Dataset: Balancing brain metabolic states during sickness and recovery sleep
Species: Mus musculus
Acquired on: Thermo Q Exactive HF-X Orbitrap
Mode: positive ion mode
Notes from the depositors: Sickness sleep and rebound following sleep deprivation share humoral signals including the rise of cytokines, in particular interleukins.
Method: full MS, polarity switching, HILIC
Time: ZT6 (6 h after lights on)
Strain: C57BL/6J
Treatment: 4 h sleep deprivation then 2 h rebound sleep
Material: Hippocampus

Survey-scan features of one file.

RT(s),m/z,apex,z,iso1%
658,220.0015,6.2e5,-,-
658,193.9831,4.8e5,-,-
659,176.9525,4.8e6,-,-
659,176.9907,3.8e6,-,-
659,124.0866,2.9e6,-,-
659,376.8919,2.4e6,-,-
659,352.8826,1.6e6,-,-
659,613.1571,1.1e6,-,-
659,277.1021,4.0e5,-,-
659,410.9448,3.1e5,-,-
660,307.5839,1.0e6,-,-
660,176.9550,9.7e5,-,-
660,258.1092,5.0e5,-,-
660,78.9937,4.0e5,-,-
661,131.0529,3.3e5,-,-
662,393.9186,7.4e5,-,-
662,176.2883,5.6e5,-,-
662,430.0868,4.1e5,-,-
662,212.1205,3.7e5,-,-
663,621.4410,7.1e5,-,-
663,709.7883,6.7e5,-,-
663,196.0798,3.3e5,-,-
663,101.0707,3.1e5,-,-
663,735.0694,2.8e5,-,-
664,194.0004,3.8e6,-,-
664,194.0038,1.7e6,-,-
664,314.9430,4.8e5,-,-
664,176.9291,4.2e5,-,-
665,260.1960,3.4e6,1,10
665,126.1022,2.2e6,-,-
665,263.0864,1.1e6,-,-
665,714.8065,6.3e5,-,-
665,245.0760,4.0e5,-,-
666,109.0758,6.6e5,-,-
666,194.0126,3.0e5,-,-
666,193.9870,2.8e5,-,-
668,74.0962,6.3e5,-,-
668,172.0963,3.6e5,-,-
668,172.1157,3.6e5,-,-
669,104.1067,5.8e6,-,-
669,249.0710,4.6e5,-,-
670,104.0704,5.7e6,-,-
670,176.9909,2.0e6,-,-
670,212.0884,4.6e5,-,-
670,177.0136,4.1e5,-,-
671,710.2178,5.2e5,-,-
671,259.9656,4.3e5,-,-
671,621.0655,3.4e5,-,-
672,621.1908,6.1e5,-,-
673,188.1151,1.2e6,2,24
673,176.9855,4.9e5,-,-
674,205.1541,1.1e6,-,-
674,104.1148,7.2e5,-,-
674,276.1952,5.9e5,1,25
674,714.6399,5.3e5,-,-
674,659.9768,3.8e5,-,-
674,213.0938,3.2e5,-,-
674,193.1333,3.0e5,-,-
674,375.2225,2.9e5,-,-
675,194.0840,4.2e6,-,-
675,193.9926,1.2e6,-,-
675,104.1045,8.8e5,-,-
675,104.1144,6.0e5,-,-
675,714.5558,4.2e5,3,83
675,659.7459,4.1e5,-,-
675,621.8176,2.7e5,-,-
676,105.1036,6.9e5,-,-
676,212.0703,3.8e5,-,-
676,259.0206,3.3e5,-,-
678,148.0964,4.0e5,-,-
678,710.3609,4.0e5,-,-
679,659.8225,2.9e5,-,-
680,444.0300,1.3e6,-,-
680,105.1038,6.1e5,-,-
680,659.9004,5.4e5,-,-
681,621.6926,5.4e5,-,-
681,354.9132,3.1e5,-,-
681,176.9448,2.9e5,-,-
682,193.9930,8.2e5,-,-
682,195.9765,5.6e5,-,-
682,240.1417,3.7e5,-,-
683,104.0982,1.5e6,-,-
683,90.0911,3.8e5,-,-
684,621.1906,6.3e5,-,-
685,176.9527,1.6e6,-,-
685,139.0022,6.2e5,-,-
687,194.0194,7.8e5,-,-
687,129.0179,6.6e5,-,-
687,147.0283,4.8e5,-,-
687,193.0338,3.1e5,-,-
688,114.0659,4.8e6,-,-
688,211.0636,6.2e5,-,-
688,265.1108,6.1e5,-,-
688,714.6398,3.3e5,-,-
689,176.9661,2.1e6,-,-
689,173.0806,1.0e6,-,-
689,176.9780,9.4e5,-,-
690,124.0965,2.3e6,-,-
691,118.0859,6.2e6,-,-
691,621.4414,6.1e5,-,-
692,406.1442,3.7e5,-,-
692,710.5040,2.8e5,-,-
693,322.9916,4.1e6,1,6
693,341.0022,1.7e6,-,-
693,516.9655,7.2e5,-,-
693,614.7703,4.3e5,-,-
694,352.8795,4.5e5,-,-
695,194.0025,8.3e5,-,-
695,224.0758,3.0e5,-,-
697,130.0496,3.9e6,-,-
697,176.9906,1.4e6,-,-
697,333.9394,6.5e5,-,-
697,193.9763,6.4e5,-,-
697,316.9129,5.6e5,-,-
697,714.8908,4.1e5,-,-
697,306.0744,3.4e5,-,-
699,176.9661,1.8e6,-,-
699,176.9529,1.1e6,-,-
699,212.0885,4.1e5,-,-
700,176.9895,1.7e6,-,-
700,175.1438,1.2e6,-,-
700,194.0193,6.7e5,-,-
700,95.9964,4.7e5,-,-
700,212.1195,4.3e5,-,-
701,193.9923,6.8e5,-,-
702,212.0886,4.3e5,-,-
702,213.0941,4.1e5,-,-
702,414.8610,3.7e5,-,-
703,130.0496,3.8e6,-,-
703,195.1224,3.7e5,-,-
704,193.9752,5.8e5,-,-
704,621.1906,4.8e5,-,-
706,104.0703,5.8e6,-,-
706,176.9667,1.8e6,-,-
706,193.9932,8.0e5,-,-
706,152.0702,6.2e5,-,-
706,212.1004,5.1e5,-,-
707,114.0659,4.6e6,-,-
707,135.1012,2.9e6,-,-
708,176.9908,1.2e6,-,-
708,321.9116,9.6e5,-,-
708,456.8486,3.9e5,-,-
709,258.9160,4.2e5,-,-
709,176.9795,3.5e5,-,-
710,176.9529,1.1e6,-,-
710,632.8120,2.7e5,-,-
711,176.9893,1.3e6,-,-
711,275.9425,6.0e5,-,-
711,194.0192,4.9e5,-,-
711,352.9874,3.6e5,-,-
711,212.1195,3.4e5,-,-
711,434.8793,3.0e5,-,-
712,212.0985,8.7e5,-,-
712,212.1014,3.9e5,-,-
712,178.1332,3.9e5,-,-
712,362.9379,3.2e5,-,-
712,340.0181,3.0e5,-,-
713,118.0859,6.1e6,-,-
713,203.1498,2.8e6,1,8
713,98.9839,2.2e6,-,-
715,114.0659,5.1e6,-,-
715,397.9193,6.1e5,-,-
715,406.1442,4.9e5,-,-
715,322.9917,2.9e5,-,-
716,176.9661,1.4e6,-,-
716,176.9513,1.3e6,-,-
716,193.9753,5.2e5,-,-
716,352.8796,3.6e5,-,-
717,176.9663,1.2e6,-,-
717,334.9233,4.0e5,-,-
719,124.0866,2.1e6,-,-
719,176.9523,1.3e6,-,-
720,341.0023,1.7e6,-,-
720,516.9657,5.6e5,-,-
720,95.9964,4.1e5,-,-
720,692.9290,4.0e5,-,-
720,218.1100,3.8e5,-,-
720,358.0286,3.8e5,-,-
722,98.9839,2.1e6,-,-
724,176.9898,1.2e6,-,-
724,194.0192,4.7e5,-,-
725,104.0703,5.8e6,-,-
726,238.0233,4.0e5,-,-
729,135.1012,2.9e6,-,-
729,176.9513,1.2e6,-,-
729,352.9237,6.4e5,-,-
731,132.1016,2.2e6,-,-
732,84.0806,4.1e5,-,-
734,130.0496,3.4e6,-,-
734,352.9471,5.6e5,-,-
734,194.0191,4.5e5,-,-
735,130.0860,9.2e5,-,-
735,352.9861,3.6e5,-,-
735,212.1192,3.4e5,-,-
735,164.1277,2.8e5,-,-
736,176.9663,1.3e6,-,-
736,176.9793,3.9e5,-,-
737,176.9666,1.3e6,-,-
737,95.9964,3.3e5,-,-
739,194.0840,4.1e6,-,-
